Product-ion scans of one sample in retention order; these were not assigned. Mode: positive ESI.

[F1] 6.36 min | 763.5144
Mass	rel. int.
101.072	100
113.074	10
165.089	10
210.938	9
232.992	8
290.029	9
327.783	8
346.873	9
382.306	8
402.716	8
431.165	8
590.918	9
646.486	17
665.326	9
691.544	9
725.903	9
742.329	8
760.585	14

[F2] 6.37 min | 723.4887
Mass	rel. int.
551.330	7
607.390	6
663.460	11
664.462	10
685.436	100
686.439	29

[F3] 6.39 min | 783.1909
Mass	rel. int.
123.097	11
124.089	17
184.076	27
282.803	7
295.135	8
333.275	8
474.170	11
519.139	7
531.168	9
551.348	8
555.296	7
647.420	8
763.466	8
778.130	7
780.529	7
781.189	100
781.343	7
783.187	56

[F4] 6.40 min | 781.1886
Mass	rel. int.
223.066	5
224.093	4
281.055	7
298.079	5
299.068	4
311.938	4
355.070	4
356.067	7
357.067	10
359.067	4
371.097	10
372.101	7
373.098	7
445.128	8
447.116	5
448.116	4
663.462	4
781.185	100

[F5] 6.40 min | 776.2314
Mass	rel. int.
184.070	17
223.063	50
224.062	23
281.053	21
297.084	19
299.060	36
341.013	26
355.069	93
356.070	33
359.034	16
371.101	100
372.102	30
373.098	28
429.088	46
445.122	28
446.120	35
447.123	18
773.654	16

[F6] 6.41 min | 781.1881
Mass	rel. int.
124.089	5
223.060	3
281.054	7
285.010	4
297.082	5
301.070	3
355.071	10
356.068	7
357.063	4
358.054	3
371.101	7
372.100	12
431.084	4
445.130	4
446.124	3
447.133	5
663.456	3
781.189	100

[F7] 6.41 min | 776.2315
Mass	rel. int.
167.058	26
223.059	51
281.050	40
297.074	27
299.065	35
341.013	41
355.070	99
356.070	30
357.069	27
359.026	24
360.026	23
371.101	100
372.101	69
373.101	34
429.083	26
430.092	32
445.117	44
503.113	21

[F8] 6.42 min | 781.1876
Mass	rel. int.
116.107	5
124.087	4
223.068	5
285.011	4
298.082	3
299.059	3
355.071	7
356.069	5
359.033	3
359.074	3
371.105	9
372.099	9
373.094	5
447.120	3
448.120	3
453.960	3
593.691	3
781.186	100

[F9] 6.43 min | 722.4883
Mass	rel. int.
495.279	6
551.329	11
607.397	11
608.398	5
663.456	28
664.462	13
685.436	100
686.441	30

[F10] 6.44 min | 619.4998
Mass	rel. int.
210.885	6
247.929	6
289.940	10
314.224	6
339.245	11
351.961	10
393.978	6
416.953	7
421.269	7
477.988	13
540.003	33
541.000	11
558.015	21
616.584	21
617.423	7
617.487	10
617.592	10
619.494	100

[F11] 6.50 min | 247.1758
Mass	rel. int.
80.951	8
103.854	7
124.088	100
125.090	17
147.093	7
189.115	7
199.984	5
223.865	4
230.138	6
236.900	5
240.873	13

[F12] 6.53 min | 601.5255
Mass	rel. int.
80.952	19
81.073	8
185.888	8
190.884	10
250.819	12
267.878	10
297.247	9
300.276	11
303.232	8
321.243	23
363.797	9
377.866	9
412.733	10
435.004	9
459.349	9
541.330	13
599.482	13
601.534	100

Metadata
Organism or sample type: Homo sapiens
Instrument: maXis
Project: DrugMetabolism
